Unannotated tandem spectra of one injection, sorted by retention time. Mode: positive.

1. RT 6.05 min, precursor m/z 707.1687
MAIN PEAKS [over 10%]: 356.0676 / 707.1723
OTHER PEAKS [up to 10%]: 299.0643 / 355.0670 / 357.0705 / 372.1021 / 373.0952 / 431.0836 / 446.1080 / 643.4395

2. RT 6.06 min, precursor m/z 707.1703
MAIN PEAKS [over 10%]: 707.1691
OTHER PEAKS [up to 10%]: 223.0588 / 297.0856 / 355.0765 / 356.0709 / 360.0311 / 371.1044 / 372.1072 / 373.0987 / 447.1234

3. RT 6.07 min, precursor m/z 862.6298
MAIN PEAKS [over 10%]: 264.2683 / 282.2781 / 502.4928 / 520.5106 / 521.5090 / 538.5223 / 844.6152 / 845.6195
OTHER PEAKS [up to 10%]: 505.5058 / 846.6514

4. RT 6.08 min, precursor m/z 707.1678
MAIN PEAKS [over 10%]: 357.0632 / 707.1690
OTHER PEAKS [up to 10%]: 209.0345 / 343.0193 / 358.0697 / 445.1243 / 501.3208 / 507.4902 / 647.4132 / 705.3719

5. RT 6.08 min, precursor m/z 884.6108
MAIN PEAKS [over 10%]: 884.6051
OTHER PEAKS [up to 10%]: 234.1943 / 453.3045 / 455.1019 / 471.3467 / 586.2761 / 619.4958 / 620.4889 / 663.4562 / 723.4361

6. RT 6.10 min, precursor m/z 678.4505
MAIN PEAKS [over 10%]: 361.2295 / 641.4747 / 642.4789
OTHER PEAKS [up to 10%]: 363.2317 / 539.3513 / 559.5067 / 635.4071 / 639.4435 / 643.4242 / 676.5340

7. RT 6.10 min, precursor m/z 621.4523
MAIN PEAKS [over 10%]: 339.2497 / 619.4907
OTHER PEAKS [up to 10%]: 337.2301 / 340.2556 / 393.9619 / 455.9926 / 477.9869 / 540.0084 / 618.4791 / 621.4453

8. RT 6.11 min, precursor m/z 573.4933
MAIN PEAKS [over 10%]: 279.2268 / 301.2182 / 319.2573 / 405.3762 / 435.3465 / 559.4727 / 570.4344 / 571.4315 / 571.4920 / 573.4974

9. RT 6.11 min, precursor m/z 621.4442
MAIN PEAKS [over 10%]: 339.2501 / 619.4924
OTHER PEAKS [up to 10%]: 337.2415 / 338.2328 / 340.2577 / 540.0032 / 558.0079 / 618.4822 / 619.4125 / 621.4521

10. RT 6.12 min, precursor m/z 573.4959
MAIN PEAKS [over 10%]: 235.2166 / 277.2159 / 435.3672 / 541.4632 / 559.4811 / 570.4585 / 571.4586 / 573.5009
OTHER PEAKS [up to 10%]: 419.3499 / 571.9899

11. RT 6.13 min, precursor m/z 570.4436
MAIN PEAKS [over 10%]: 133.1059 / 143.0841 / 169.0970 / 199.1479 / 252.2028 / 279.2337 / 287.2224 / 391.3070 / 568.5692 / 570.4455

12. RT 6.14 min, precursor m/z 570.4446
MAIN PEAKS [over 10%]: 171.1141 / 188.1585 / 265.1959 / 287.2189 / 311.2973 / 509.2620 / 536.4265 / 567.4153 / 568.3947 / 570.4418

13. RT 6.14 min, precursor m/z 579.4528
MAIN PEAKS [over 10%]: 541.4578 / 559.4700 / 560.4813 / 561.4846 / 562.4875 / 579.4612
OTHER PEAKS [up to 10%]: 151.1428 / 279.2356 / 401.3440 / 543.4958

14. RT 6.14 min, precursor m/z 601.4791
MAIN PEAKS [over 10%]: 599.4633 / 601.4771
OTHER PEAKS [up to 10%]: 139.0322 / 179.1809 / 275.1561 / 281.2433 / 319.2272 / 323.2750 / 598.4395 / 599.0587

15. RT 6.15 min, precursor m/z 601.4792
MAIN PEAKS [over 10%]: 299.2618 / 321.2419 / 598.4541 / 599.4011 / 599.4668 / 601.4813
OTHER PEAKS [up to 10%]: 151.1520 / 167.1270 / 268.9700 / 363.4353

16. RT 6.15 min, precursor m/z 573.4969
MAIN PEAKS [over 10%]: 119.0885 / 157.1048 / 175.1479 / 185.1303 / 223.1505 / 321.2484 / 541.4641 / 559.4803 / 571.4347 / 573.4974

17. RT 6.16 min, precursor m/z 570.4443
MAIN PEAKS [over 10%]: 173.1327 / 195.1197 / 263.2337 / 288.2315 / 296.2378 / 321.2481 / 477.0069 / 477.3799 / 482.3105 / 568.5704

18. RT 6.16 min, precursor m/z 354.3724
MAIN PEAKS [over 10%]: 215.0018 / 215.0495 / 252.2388 / 279.0780 / 284.2993 / 290.8954 / 292.1434 / 352.3541

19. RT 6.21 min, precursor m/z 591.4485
MAIN PEAKS [over 10%]: 231.1827 / 310.3057 / 337.2401 / 339.2457 / 531.4773 / 575.4931 / 588.5496 / 589.4427 / 589.4874 / 591.4561

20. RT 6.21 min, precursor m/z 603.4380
MAIN PEAKS [over 10%]: 80.9468 / 158.9662 / 176.1086 / 245.0816 / 283.0772 / 437.2120 / 600.4457 / 601.4089 / 601.4817 / 603.4457

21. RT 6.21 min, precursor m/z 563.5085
MAIN PEAKS [over 10%]: 282.2785 / 419.3864 / 527.4841 / 529.4954 / 546.4931 / 560.4832 / 560.5259 / 561.4398 / 561.4932 / 561.5253

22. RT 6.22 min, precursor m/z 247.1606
MAIN PEAKS [over 10%]: 124.0880 / 148.0854
OTHER PEAKS [up to 10%]: 125.0817 / 126.1453 / 127.0353 / 162.9060 / 165.1118 / 189.1161 / 196.8685 / 206.1367

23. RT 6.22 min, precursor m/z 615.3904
MAIN PEAKS [over 10%]: 279.2297 / 335.1597 / 337.1662 / 337.2334 / 339.1590 / 339.2472 / 340.2549 / 559.5258 / 577.4210 / 613.4329

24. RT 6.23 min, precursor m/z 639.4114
MAIN PEAKS [over 10%]: 80.9516 / 181.1578 / 187.1351 / 324.2024 / 361.2318 / 554.3698 / 582.4555 / 603.4372 / 604.4363 / 605.4281

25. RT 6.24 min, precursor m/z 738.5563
MAIN PEAKS [over 10%]: 573.4432 / 597.4800 / 625.4208 / 738.5509
OTHER PEAKS [up to 10%]: 309.3045 / 486.3692 / 617.3706 / 668.0971 / 735.5131 / 735.7066

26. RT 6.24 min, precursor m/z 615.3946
MAIN PEAKS [over 10%]: 279.2327 / 280.2264 / 319.2232 / 335.1535 / 337.1717 / 337.2334 / 338.2363 / 339.2538 / 457.8004 / 577.4250

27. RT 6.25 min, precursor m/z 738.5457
MAIN PEAKS [over 10%]: 619.5252 / 735.3845 / 735.5388 / 738.5510
OTHER PEAKS [up to 10%]: 210.9833 / 284.8084 / 519.4031 / 597.4652 / 620.5526 / 694.2419

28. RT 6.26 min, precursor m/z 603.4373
MAIN PEAKS [over 10%]: 249.9940 / 262.0541 / 298.8557 / 321.2568 / 322.2456 / 324.2021 / 600.4680 / 601.4121 / 601.4793 / 603.4391

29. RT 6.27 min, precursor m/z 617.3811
MAIN PEAKS [over 10%]: 279.2259 / 289.9396 / 337.2420 / 339.2497 / 340.2477 / 540.0027 / 615.3448 / 615.3748 / 615.4580 / 615.5873

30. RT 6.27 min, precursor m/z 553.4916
MAIN PEAKS [over 10%]: 489.4642 / 517.4653 / 550.6296 / 551.6347
OTHER PEAKS [up to 10%]: 80.9498 / 435.1445 / 534.4467 / 550.5504 / 551.3464 / 551.4099

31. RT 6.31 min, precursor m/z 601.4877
MAIN PEAKS [over 10%]: 299.2571 / 321.2396 / 599.4664 / 601.4819
OTHER PEAKS [up to 10%]: 82.9448 / 281.2486 / 300.2640 / 301.2139 / 598.4553 / 599.4072

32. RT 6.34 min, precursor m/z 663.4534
MAIN PEAKS [over 10%]: 383.1418 / 439.1965 / 495.2636 / 496.2643 / 551.3266 / 552.3352 / 607.3947 / 608.3976 / 625.4124 / 663.4572

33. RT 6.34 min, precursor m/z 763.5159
MAIN PEAKS [over 10%]: 101.0715 / 102.0740 / 722.1649 / 761.6111
OTHER PEAKS [up to 10%]: 82.9435 / 393.3369 / 441.2111 / 447.8843 / 603.5091 / 761.5485

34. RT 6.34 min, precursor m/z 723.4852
MAIN PEAKS [over 10%]: 663.4523 / 685.4347 / 686.4401
OTHER PEAKS [up to 10%]: 495.2702 / 551.3151 / 603.4398 / 607.3936 / 608.3969 / 664.4532 / 687.4547

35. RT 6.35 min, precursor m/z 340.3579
MAIN PEAKS [over 10%]: 338.3430 / 340.3590
OTHER PEAKS [up to 10%]: 107.9668 / 123.1133 / 142.1232 / 156.1370 / 172.9903 / 177.1575 / 202.8699 / 303.2648

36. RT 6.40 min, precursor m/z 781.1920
MAIN PEAKS [over 10%]: 781.1873
OTHER PEAKS [up to 10%]: 184.0725 / 281.0961 / 301.0549 / 356.0677 / 371.0957 / 372.0902 / 447.1261 / 448.1194 / 736.2654

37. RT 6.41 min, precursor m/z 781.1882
MAIN PEAKS [over 10%]: 373.0958 / 781.1931
OTHER PEAKS [up to 10%]: 184.0700 / 299.0644 / 301.0586 / 355.0679 / 357.0658 / 371.0952 / 447.1183 / 625.4190

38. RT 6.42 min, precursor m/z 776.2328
MAIN PEAKS [over 10%]: 223.0635 / 281.0505 / 341.0173 / 355.0663 / 356.0688 / 371.1018 / 372.1023 / 373.1022 / 445.1224 / 503.1099

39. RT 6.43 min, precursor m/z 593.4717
MAIN PEAKS [over 10%]: 190.9026 / 198.8626 / 245.2273 / 263.2360 / 311.3125 / 327.3332 / 328.3411 / 368.2980 / 593.4783
OTHER PEAKS [up to 10%]: 317.2033

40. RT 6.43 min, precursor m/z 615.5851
MAIN PEAKS [over 10%]: 206.9644 / 235.2086 / 243.2054 / 338.1604 / 339.2420 / 476.9111 / 529.4575 / 545.3231 / 580.4595 / 613.4761

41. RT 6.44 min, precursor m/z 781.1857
MAIN PEAKS [over 10%]: 781.1897
OTHER PEAKS [up to 10%]: 149.0454 / 225.0412 / 281.0501 / 356.0736 / 372.0968 / 429.0899 / 431.0853 / 446.1308 / 521.1407

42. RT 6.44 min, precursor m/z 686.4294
MAIN PEAKS [over 10%]: 686.4373
OTHER PEAKS [up to 10%]: 80.9497 / 537.8349 / 549.0299 / 626.4237 / 645.4542 / 683.3755 / 684.1957 / 684.2774 / 684.3575

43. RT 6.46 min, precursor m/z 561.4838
MAIN PEAKS [over 10%]: 98.1072 / 282.2840 / 310.3104 / 327.3296 / 443.3168 / 525.8766 / 559.4249 / 559.4685 / 559.5220 / 561.4897

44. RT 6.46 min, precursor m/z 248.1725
MAIN PEAKS [over 10%]: 80.9517 / 124.0868
OTHER PEAKS [up to 10%]: 90.9757 / 165.1103 / 189.1141

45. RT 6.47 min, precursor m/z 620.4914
MAIN PEAKS [over 10%]: 292.9170 / 321.2287 / 339.2495 / 343.2240 / 344.2263 / 413.9743 / 475.9906 / 477.9900 / 540.0059 / 558.0093

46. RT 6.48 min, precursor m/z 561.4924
MAIN PEAKS [over 10%]: 80.9491 / 559.5181 / 561.4872
OTHER PEAKS [up to 10%]: 172.1203 / 200.8550 / 308.2980 / 335.1425 / 362.9975 / 444.7068 / 527.8401

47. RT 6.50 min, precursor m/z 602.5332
MAIN PEAKS [over 10%]: 148.9368 / 173.0814 / 184.8820 / 192.9095 / 280.7993 / 459.3439 / 527.2008 / 583.3125 / 599.4379 / 599.4824

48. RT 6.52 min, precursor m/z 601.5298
MAIN PEAKS [over 10%]: 179.0048 / 274.1201 / 281.2598 / 321.2427 / 322.2461 / 364.3297 / 557.4961 / 562.0190 / 599.4736 / 601.5302

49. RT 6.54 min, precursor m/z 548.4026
MAIN PEAKS [over 10%]: 80.9480 / 81.0715 / 175.1410 / 197.1313 / 298.3394 / 380.2119 / 393.3502 / 495.1885 / 545.4072 / 545.4699

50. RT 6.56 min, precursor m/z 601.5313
MAIN PEAKS [over 10%]: 178.9983 / 321.2344 / 337.1211 / 599.4170 / 599.4639 / 601.5249
OTHER PEAKS [up to 10%]: 123.1165 / 239.0905 / 470.8356 / 485.1298

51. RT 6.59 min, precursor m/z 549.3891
MAIN PEAKS [over 10%]: 161.1347 / 183.1206 / 196.1095 / 197.1331 / 199.1479 / 284.8512 / 430.1662 / 546.5061 / 547.4714 / 549.3913

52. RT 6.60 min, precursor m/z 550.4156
MAIN PEAKS [over 10%]: 127.0516 / 131.0866 / 157.0982 / 171.1163 / 211.1503 / 213.1600 / 219.1761 / 240.9980 / 410.2908 / 550.4179

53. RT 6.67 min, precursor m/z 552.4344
MAIN PEAKS [over 10%]: 550.4217 / 550.6265 / 552.4355
OTHER PEAKS [up to 10%]: 145.0972 / 169.1007 / 175.9887 / 255.2059 / 259.2130 / 328.1143 / 458.3590

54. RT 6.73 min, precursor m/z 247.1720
MAIN PEAKS [over 10%]: 124.0862 / 125.0877
OTHER PEAKS [up to 10%]: 80.9514 / 95.0889 / 119.9447 / 148.0829 / 164.9607 / 165.1129 / 195.8618 / 235.9000

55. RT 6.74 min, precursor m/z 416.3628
MAIN PEAKS [over 10%]: 80.9506 / 191.1071 / 296.0131 / 416.3632
OTHER PEAKS [up to 10%]: 82.9406 / 151.0728 / 191.0544 / 359.2007 / 373.3145 / 413.2300

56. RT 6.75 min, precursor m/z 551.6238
MAIN PEAKS [over 10%]: 121.0629 / 168.0927 / 208.8957 / 250.0183 / 283.1941 / 338.2672 / 339.1851 / 419.3959 / 458.3470 / 477.2473

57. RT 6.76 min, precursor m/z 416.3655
MAIN PEAKS [over 10%]: 80.9490 / 151.0732 / 190.8969 / 416.3663
OTHER PEAKS [up to 10%]: 90.9816 / 152.0760 / 192.1102 / 205.1257 / 219.1436 / 280.1688

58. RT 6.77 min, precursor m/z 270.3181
MAIN PEAKS [over 10%]: 186.2194 / 254.2475 / 270.3163
OTHER PEAKS [up to 10%]: 80.9473 / 150.1337 / 228.1222

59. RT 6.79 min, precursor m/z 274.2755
MAIN PEAKS [over 10%]: 228.2254 / 252.9660 / 272.1521 / 274.2765
OTHER PEAKS [up to 10%]: 102.0905 / 215.0726 / 216.9164

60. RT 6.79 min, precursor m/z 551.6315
MAIN PEAKS [over 10%]: 129.0691 / 156.0940 / 184.8845 / 274.1716 / 282.2804 / 298.3514 / 355.0728 / 484.3908 / 549.4256 / 551.6343

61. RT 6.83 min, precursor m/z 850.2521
MAIN PEAKS [over 10%]: 341.0141 / 355.0644 / 371.1008 / 372.1049 / 373.0938 / 429.0850 / 430.0960 / 445.1139 / 446.1238 / 519.1295

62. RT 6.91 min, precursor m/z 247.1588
MAIN PEAKS [over 10%]: 80.9493 / 124.0882
OTHER PEAKS [up to 10%]: 83.9925 / 114.9781 / 125.0895 / 148.0867 / 149.0865 / 165.1110 / 204.9985 / 235.8999

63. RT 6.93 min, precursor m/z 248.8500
MAIN PEAKS [over 10%]: 80.9486 / 124.0865 / 125.0892 / 247.1665
OTHER PEAKS [up to 10%]: 83.0629 / 132.9884 / 144.0749 / 165.1129 / 206.1431

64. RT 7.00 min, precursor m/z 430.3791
MAIN PEAKS [over 10%]: 163.1077 / 164.0816 / 165.0901 / 166.0925 / 289.2126 / 430.3787
OTHER PEAKS [up to 10%]: 80.9513 / 149.0983 / 191.1056 / 192.1158

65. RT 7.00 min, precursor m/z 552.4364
MAIN PEAKS [over 10%]: 550.6308
OTHER PEAKS [up to 10%]: 123.1148 / 145.1044 / 214.8813 / 311.2503 / 349.2471 / 373.2560 / 379.0247 / 460.3667 / 550.4130

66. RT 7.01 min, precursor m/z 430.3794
MAIN PEAKS [over 10%]: 163.1122 / 165.0887 / 205.1204 / 430.3817
OTHER PEAKS [up to 10%]: 90.9759 / 163.0747 / 164.0831 / 166.0918 / 191.1041 / 219.1366

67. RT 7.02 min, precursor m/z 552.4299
MAIN PEAKS [over 10%]: 133.1039 / 460.3696 / 550.6304 / 552.4336
OTHER PEAKS [up to 10%]: 121.0306 / 142.9401 / 145.0663 / 242.8527 / 298.3464 / 299.3452

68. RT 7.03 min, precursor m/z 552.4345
MAIN PEAKS [over 10%]: 142.9383 / 550.6304
OTHER PEAKS [up to 10%]: 146.1051 / 173.1393 / 195.0952 / 211.1570 / 276.1918 / 506.9931 / 530.3214 / 552.4359

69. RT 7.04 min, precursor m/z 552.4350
MAIN PEAKS [over 10%]: 142.9371 / 550.6295
OTHER PEAKS [up to 10%]: 80.9422 / 93.0640 / 291.1545 / 381.1923 / 460.3843 / 462.3730 / 511.2848 / 552.4339

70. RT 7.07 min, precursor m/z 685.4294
MAIN PEAKS [over 10%]: 242.8509 / 683.4402 / 685.4395
OTHER PEAKS [up to 10%]: 111.0207 / 223.8630 / 229.0516 / 342.7720 / 347.0264 / 542.9948 / 620.4103

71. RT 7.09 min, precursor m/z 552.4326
MAIN PEAKS [over 10%]: 460.3714 / 461.3769 / 550.6257 / 552.4332
OTHER PEAKS [up to 10%]: 133.1013 / 142.9371 / 175.1436 / 177.1614 / 183.1160 / 203.1786

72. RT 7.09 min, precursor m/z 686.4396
MAIN PEAKS [over 10%]: 213.0152 / 218.9177 / 265.0986 / 308.8691 / 351.8365 / 351.8985 / 385.9268 / 525.3132 / 683.4777 / 686.4388

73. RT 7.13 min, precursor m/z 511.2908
MAIN PEAKS [over 10%]: 142.9390 / 216.9209 / 218.9168 / 230.9412 / 253.2704 / 271.2765 / 282.2779 / 299.3156 / 509.5051 / 511.2849

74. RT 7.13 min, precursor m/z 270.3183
MAIN PEAKS [over 10%]: 125.0177 / 242.7947 / 254.1418 / 270.3143
OTHER PEAKS [up to 10%]: 153.0194 / 199.1449

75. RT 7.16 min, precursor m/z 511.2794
MAIN PEAKS [over 10%]: 90.9766 / 142.9373 / 160.9567 / 187.9940 / 193.0871 / 218.9169 / 253.2626 / 295.9475 / 508.5738 / 509.3275

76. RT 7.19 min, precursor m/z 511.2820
MAIN PEAKS [over 10%]: 142.9393 / 144.9334 / 145.1281 / 160.9449 / 165.9320 / 215.1301 / 256.2596 / 287.1075 / 428.9519 / 511.2838

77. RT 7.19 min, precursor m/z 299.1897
MAIN PEAKS [over 10%]: 107.9672 / 162.0861 / 255.1289

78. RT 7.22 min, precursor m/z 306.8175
MAIN PEAKS [over 10%]: 80.9156 / 80.9500 / 82.9439 / 135.0044 / 283.8963 / 305.1566
OTHER PEAKS [up to 10%]: 136.0454 / 168.9950 / 189.0271 / 235.8721

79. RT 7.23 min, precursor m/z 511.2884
MAIN PEAKS [over 10%]: 142.9368 / 144.9342 / 160.9506 / 216.9272 / 511.2868
OTHER PEAKS [up to 10%]: 107.9674 / 118.9686 / 158.9686 / 198.8639 / 328.7661

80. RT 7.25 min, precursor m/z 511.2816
MAIN PEAKS [over 10%]: 142.9384 / 144.9393 / 216.9226 / 511.2811
OTHER PEAKS [up to 10%]: 158.9604 / 208.8894 / 247.8504 / 283.2601 / 314.7616 / 314.9328

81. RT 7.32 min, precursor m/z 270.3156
MAIN PEAKS [over 10%]: 186.2201 / 270.3125
OTHER PEAKS [up to 10%]: 82.0251 / 85.1026 / 114.1332 / 132.9847 / 185.2099

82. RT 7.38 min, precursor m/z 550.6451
MAIN PEAKS [over 10%]: 142.9395 / 204.9130 / 206.8857 / 218.9175 / 224.9897 / 286.9427 / 298.3449 / 344.7695 / 511.2863 / 529.2897

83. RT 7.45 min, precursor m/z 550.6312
MAIN PEAKS [over 10%]: 142.9389 / 298.3449 / 550.6293
OTHER PEAKS [up to 10%]: 196.1327 / 226.9521 / 296.3296 / 368.7979 / 439.1470 / 511.2856 / 548.3027

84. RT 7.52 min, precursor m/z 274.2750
MAIN PEAKS [over 10%]: 256.2639 / 274.2716
OTHER PEAKS [up to 10%]: 106.0891 / 133.9690 / 174.9022 / 176.8928 / 188.8969 / 194.9077 / 230.2484 / 254.2512

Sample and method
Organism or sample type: Homo sapiens
Instrument: maXis
Study: DrugMetabolism
Accession: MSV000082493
